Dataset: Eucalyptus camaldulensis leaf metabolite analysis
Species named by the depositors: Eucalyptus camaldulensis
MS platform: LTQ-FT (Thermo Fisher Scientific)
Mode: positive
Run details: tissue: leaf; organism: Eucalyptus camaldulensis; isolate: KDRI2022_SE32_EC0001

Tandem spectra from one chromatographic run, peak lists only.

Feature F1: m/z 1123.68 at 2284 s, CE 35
863.47; 3 | 994.59; 7 | 1037.68; 4 | 1065.65; 100 | 1066.72; 3 | 1095.63; 4 | 1105.67; 24

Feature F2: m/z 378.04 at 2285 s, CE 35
310.00; 100

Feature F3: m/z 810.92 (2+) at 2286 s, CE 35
666.09; 22 | 679.87; 52 | 680.49; 37 | 722.64; 20 | 736.39; 100 | 737.02; 65 | 788.07; 28 | 1065.50; 13 | 1164.54; 26 | 1165.56; 16

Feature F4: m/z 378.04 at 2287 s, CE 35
309.95; 100

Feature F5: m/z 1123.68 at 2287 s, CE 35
863.53; 2 | 994.59; 7 | 1037.64; 4 | 1065.61; 100 | 1066.60; 3 | 1095.74; 3 | 1105.65; 25

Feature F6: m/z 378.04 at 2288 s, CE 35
309.98; 100

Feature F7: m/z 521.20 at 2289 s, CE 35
193.17; 18 | 335.15; 10 | 341.27; 12 | 351.04; 13 | 359.23; 13 | 367.12; 24 | 369.16; 100 | 475.22; 9 | 477.34; 55 | 503.14; 57

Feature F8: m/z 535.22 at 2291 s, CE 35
333.20; 5 | 335.21; 17 | 351.22; 100 | 368.12; 5 | 369.24; 15 | 373.33; 6 | 489.26; 9 | 491.30; 46 | 499.22; 8 | 517.23; 21

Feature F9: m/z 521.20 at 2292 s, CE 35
193.14; 14 | 367.19; 3 | 369.22; 4 | 477.47; 3 | 485.09; 3 | 503.08; 100

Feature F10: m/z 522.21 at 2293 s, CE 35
193.01; 21 | 194.09; 17 | 342.32; 7 | 367.17; 9 | 368.16; 8 | 369.20; 11 | 370.17; 21 | 478.28; 32 | 486.22; 10 | 504.10; 100

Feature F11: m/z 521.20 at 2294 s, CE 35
193.05; 13 | 367.16; 2 | 485.18; 3 | 503.14; 100

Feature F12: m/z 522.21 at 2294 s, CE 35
193.15; 17 | 194.18; 9 | 338.29; 2 | 367.18; 5 | 368.19; 6 | 369.09; 5 | 370.14; 6 | 478.36; 8 | 486.45; 5 | 504.03; 100

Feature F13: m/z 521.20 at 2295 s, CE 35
193.09; 13 | 367.17; 4 | 369.24; 3 | 485.25; 4 | 503.15; 100

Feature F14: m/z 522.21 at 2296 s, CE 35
193.06; 9 | 194.06; 6 | 367.16; 6 | 368.19; 4 | 369.24; 4 | 370.30; 3 | 478.30; 3 | 486.18; 4 | 504.07; 100

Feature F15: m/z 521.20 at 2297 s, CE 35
193.10; 13 | 359.31; 2 | 367.20; 9 | 369.24; 9 | 477.44; 3 | 485.17; 3 | 503.13; 100

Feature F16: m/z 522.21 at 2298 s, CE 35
193.09; 12 | 194.19; 4 | 360.34; 2 | 367.22; 4 | 368.20; 6 | 369.22; 8 | 370.19; 10 | 478.35; 5 | 486.18; 6 | 504.13; 100

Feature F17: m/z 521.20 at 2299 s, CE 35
193.14; 23 | 235.17; 3 | 333.24; 3 | 359.25; 5 | 367.18; 35 | 369.23; 30 | 389.21; 3 | 467.08; 3 | 477.34; 7 | 503.13; 100

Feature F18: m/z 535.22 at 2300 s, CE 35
207.19; 4 | 351.14; 100 | 491.26; 13 | 517.06; 75

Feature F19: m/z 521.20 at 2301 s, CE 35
193.17; 7 | 335.23; 4 | 341.42; 5 | 359.20; 11 | 367.12; 51 | 369.13; 100 | 389.31; 12 | 475.02; 10 | 477.29; 20 | 503.23; 48

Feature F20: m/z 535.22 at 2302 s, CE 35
351.15; 100 | 491.34; 20 | 517.09; 50

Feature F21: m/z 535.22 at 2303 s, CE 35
207.15; 2 | 351.21; 100 | 491.26; 30 | 517.08; 34

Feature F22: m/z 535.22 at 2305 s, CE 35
351.15; 100 | 403.28; 3 | 447.42; 4 | 491.29; 51 | 517.08; 20

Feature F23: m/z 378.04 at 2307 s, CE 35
309.96; 100

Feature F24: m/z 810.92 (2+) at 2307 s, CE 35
666.08; 14 | 679.84; 31 | 680.48; 27 | 723.01; 8 | 736.58; 100 | 787.83; 8 | 788.48; 11 | 793.33; 8 | 1164.54; 16 | 1165.55; 9

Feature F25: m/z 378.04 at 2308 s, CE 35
309.97; 100

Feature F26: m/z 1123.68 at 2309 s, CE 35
863.49; 2 | 994.60; 8 | 1037.62; 4 | 1065.62; 100 | 1066.71; 4 | 1095.60; 3 | 1105.64; 24

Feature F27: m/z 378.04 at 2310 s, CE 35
310.00; 100

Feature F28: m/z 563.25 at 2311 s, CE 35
277.22; 4 | 351.21; 3 | 401.14; 4 | 527.17; 5 | 545.23; 100

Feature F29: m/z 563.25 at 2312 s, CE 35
277.20; 4 | 401.22; 3 | 527.28; 5 | 545.23; 100

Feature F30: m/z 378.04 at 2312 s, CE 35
310.00; 100

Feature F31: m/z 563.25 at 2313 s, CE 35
277.23; 5 | 401.17; 2 | 527.21; 5 | 545.20; 100

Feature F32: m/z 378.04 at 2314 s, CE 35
309.97; 100

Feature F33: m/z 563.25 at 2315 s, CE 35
277.25; 5 | 527.29; 5 | 545.18; 100

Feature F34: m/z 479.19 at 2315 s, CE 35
245.07; 23 | 257.16; 33 | 261.21; 4 | 275.23; 100 | 299.14; 3 | 317.14; 85 | 318.17; 5 | 359.16; 16 | 423.12; 43 | 424.25; 3

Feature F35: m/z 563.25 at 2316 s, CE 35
277.18; 4 | 527.31; 5 | 545.17; 100

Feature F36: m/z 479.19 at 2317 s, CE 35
245.14; 28 | 257.14; 40 | 261.09; 4 | 275.16; 100 | 276.22; 3 | 299.11; 5 | 317.16; 84 | 318.17; 4 | 359.24; 12 | 423.12; 39

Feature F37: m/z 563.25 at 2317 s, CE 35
277.15; 5 | 527.24; 6 | 545.21; 100

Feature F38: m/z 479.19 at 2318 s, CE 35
245.12; 27 | 257.09; 35 | 261.21; 6 | 275.14; 100 | 276.24; 4 | 299.21; 5 | 317.10; 85 | 318.12; 5 | 359.23; 15 | 423.14; 44

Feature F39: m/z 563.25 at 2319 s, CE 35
277.15; 4 | 527.22; 5 | 545.19; 100

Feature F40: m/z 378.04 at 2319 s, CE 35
309.97; 100

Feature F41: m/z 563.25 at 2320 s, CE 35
277.25; 4 | 527.30; 4 | 545.19; 100

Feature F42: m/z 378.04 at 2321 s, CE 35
309.96; 100

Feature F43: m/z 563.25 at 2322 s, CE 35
277.14; 4 | 351.24; 3 | 527.28; 5 | 545.19; 100

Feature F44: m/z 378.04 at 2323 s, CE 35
309.98; 100

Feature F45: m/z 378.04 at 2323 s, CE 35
309.96; 100

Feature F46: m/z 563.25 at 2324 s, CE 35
235.17; 10 | 351.18; 42 | 369.22; 7 | 401.21; 8 | 479.22; 5 | 517.26; 13 | 519.34; 5 | 527.37; 7 | 534.12; 10 | 545.27; 100

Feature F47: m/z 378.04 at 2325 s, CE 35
309.98; 100

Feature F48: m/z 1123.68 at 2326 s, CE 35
863.56; 2 | 994.59; 7 | 1037.63; 4 | 1065.65; 100 | 1066.61; 3 | 1095.65; 4 | 1105.66; 23

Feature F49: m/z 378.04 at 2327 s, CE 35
309.94; 100

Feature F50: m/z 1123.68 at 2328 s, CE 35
863.52; 2 | 994.62; 8 | 1037.64; 4 | 1065.61; 100 | 1066.68; 3 | 1095.64; 4 | 1105.64; 24

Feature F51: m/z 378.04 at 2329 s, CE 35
309.96; 100

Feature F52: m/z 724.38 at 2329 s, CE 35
499.11; 37 | 509.26; 72 | 514.19; 33 | 527.34; 84 | 539.27; 33 | 595.24; 30 | 671.44; 30 | 680.43; 56 | 705.48; 72 | 706.38; 100

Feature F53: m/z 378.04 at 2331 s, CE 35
309.97; 100

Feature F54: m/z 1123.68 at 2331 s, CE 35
863.51; 2 | 994.58; 8 | 1037.63; 3 | 1065.64; 100 | 1066.59; 3 | 1095.65; 3 | 1105.64; 23

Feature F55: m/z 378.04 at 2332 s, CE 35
309.95; 100

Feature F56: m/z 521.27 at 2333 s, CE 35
369.18; 100 | 370.21; 2

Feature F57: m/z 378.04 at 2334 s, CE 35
309.96; 100

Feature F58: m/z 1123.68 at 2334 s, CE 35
863.51; 2 | 994.58; 8 | 1037.61; 4 | 1065.60; 100 | 1066.70; 3 | 1095.61; 3 | 1105.66; 23

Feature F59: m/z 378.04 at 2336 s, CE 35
309.95; 100

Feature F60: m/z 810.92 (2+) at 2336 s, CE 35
665.87; 8 | 679.80; 31 | 680.49; 26 | 722.61; 13 | 736.57; 100 | 788.11; 18 | 793.61; 8 | 1065.45; 8 | 1164.50; 17 | 1165.52; 9

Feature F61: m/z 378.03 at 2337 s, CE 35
249.22; 2 | 309.99; 100

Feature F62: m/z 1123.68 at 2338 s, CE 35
863.53; 2 | 994.58; 8 | 1037.67; 4 | 1065.64; 100 | 1066.70; 4 | 1095.64; 3 | 1105.63; 24

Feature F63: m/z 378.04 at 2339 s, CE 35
309.96; 100

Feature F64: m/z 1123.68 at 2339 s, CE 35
994.59; 7 | 1037.62; 4 | 1065.61; 100 | 1066.68; 3 | 1095.67; 3 | 1105.64; 24

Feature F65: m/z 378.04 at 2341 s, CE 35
309.97; 100

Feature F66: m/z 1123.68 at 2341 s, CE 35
863.43; 3 | 994.62; 7 | 1037.63; 4 | 1065.60; 100 | 1066.70; 4 | 1095.69; 3 | 1105.66; 25

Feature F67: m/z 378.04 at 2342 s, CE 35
309.97; 100

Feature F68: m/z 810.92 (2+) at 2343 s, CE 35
665.85; 8 | 679.82; 30 | 680.45; 28 | 722.40; 9 | 736.57; 100 | 737.46; 8 | 787.89; 10 | 788.53; 10 | 1164.50; 17 | 1165.49; 9

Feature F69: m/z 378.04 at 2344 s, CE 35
309.99; 100

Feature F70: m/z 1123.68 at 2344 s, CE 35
863.54; 2 | 994.57; 8 | 1037.64; 4 | 1065.64; 100 | 1066.70; 3 | 1095.63; 3 | 1105.68; 24

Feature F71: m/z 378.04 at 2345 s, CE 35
309.97; 100

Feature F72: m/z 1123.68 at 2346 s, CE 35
863.43; 3 | 994.61; 8 | 1037.60; 4 | 1065.63; 100 | 1066.60; 4 | 1095.65; 3 | 1105.68; 25

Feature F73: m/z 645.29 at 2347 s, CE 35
448.20; 4 | 490.25; 6 | 492.23; 2 | 522.17; 8 | 595.31; 4 | 613.21; 100

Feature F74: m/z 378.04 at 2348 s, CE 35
309.96; 100

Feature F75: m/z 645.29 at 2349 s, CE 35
448.19; 4 | 460.26; 2 | 490.26; 6 | 522.16; 8 | 595.19; 4 | 613.21; 100

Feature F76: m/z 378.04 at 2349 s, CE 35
309.95; 100

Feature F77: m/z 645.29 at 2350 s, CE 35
448.18; 3 | 460.26; 2 | 490.26; 5 | 492.28; 2 | 522.16; 8 | 595.25; 4 | 613.20; 100

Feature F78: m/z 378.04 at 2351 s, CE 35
309.97; 100

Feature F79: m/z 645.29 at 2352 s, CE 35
448.24; 4 | 460.22; 2 | 490.16; 6 | 522.21; 8 | 595.31; 4 | 613.19; 100

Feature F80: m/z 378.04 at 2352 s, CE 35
309.95; 100

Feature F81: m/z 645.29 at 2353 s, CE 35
448.22; 4 | 460.31; 2 | 477.20; 2 | 490.16; 6 | 492.26; 2 | 522.19; 8 | 595.31; 4 | 613.17; 100

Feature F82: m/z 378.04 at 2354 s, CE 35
309.96; 100

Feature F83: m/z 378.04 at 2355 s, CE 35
309.94; 100

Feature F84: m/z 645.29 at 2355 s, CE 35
448.13; 4 | 490.27; 6 | 492.22; 2 | 522.16; 8 | 595.21; 4 | 613.20; 100

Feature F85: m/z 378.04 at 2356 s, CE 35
310.00; 100

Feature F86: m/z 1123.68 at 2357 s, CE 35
863.51; 3 | 994.61; 7 | 1037.58; 4 | 1065.60; 100 | 1066.62; 3 | 1095.62; 4 | 1105.68; 24

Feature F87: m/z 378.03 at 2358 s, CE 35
309.98; 100

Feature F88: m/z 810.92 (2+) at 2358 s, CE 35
666.10; 15 | 680.07; 54 | 722.44; 11 | 736.58; 100 | 737.39; 9 | 787.88; 12 | 788.52; 8 | 793.13; 7 | 1164.53; 17 | 1165.52; 10

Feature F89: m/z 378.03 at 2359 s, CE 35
309.98; 100

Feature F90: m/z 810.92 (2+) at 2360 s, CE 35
665.82; 13 | 666.56; 14 | 679.82; 47 | 680.44; 38 | 736.38; 100 | 737.00; 71 | 788.14; 31 | 793.11; 14 | 1164.50; 24 | 1165.52; 17

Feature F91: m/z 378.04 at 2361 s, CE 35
309.95; 100

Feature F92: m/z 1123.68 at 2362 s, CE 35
863.46; 3 | 994.58; 7 | 1037.63; 4 | 1065.63; 100 | 1066.60; 3 | 1095.64; 3 | 1105.66; 24

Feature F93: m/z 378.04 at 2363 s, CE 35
309.98; 100

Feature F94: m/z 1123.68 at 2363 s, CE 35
863.50; 2 | 994.56; 7 | 1037.65; 4 | 1065.63; 100 | 1066.61; 3 | 1095.61; 4 | 1105.62; 26

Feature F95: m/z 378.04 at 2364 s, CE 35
309.98; 100

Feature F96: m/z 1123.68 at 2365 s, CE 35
863.40; 3 | 994.58; 8 | 1037.66; 4 | 1065.61; 100 | 1066.60; 3 | 1095.63; 3 | 1105.64; 25

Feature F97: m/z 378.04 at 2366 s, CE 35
309.97; 100

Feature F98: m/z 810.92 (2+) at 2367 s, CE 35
666.04; 23 | 679.82; 49 | 680.44; 40 | 722.62; 20 | 736.35; 100 | 737.01; 65 | 788.14; 32 | 793.17; 15 | 1164.54; 29 | 1165.55; 17

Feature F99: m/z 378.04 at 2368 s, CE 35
309.97; 100

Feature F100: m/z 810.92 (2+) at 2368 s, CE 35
666.14; 16 | 680.05; 52 | 722.62; 15 | 736.55; 100 | 737.48; 9 | 788.06; 17 | 793.14; 8 | 1164.54; 16 | 1165.55; 9 | 1221.56; 8
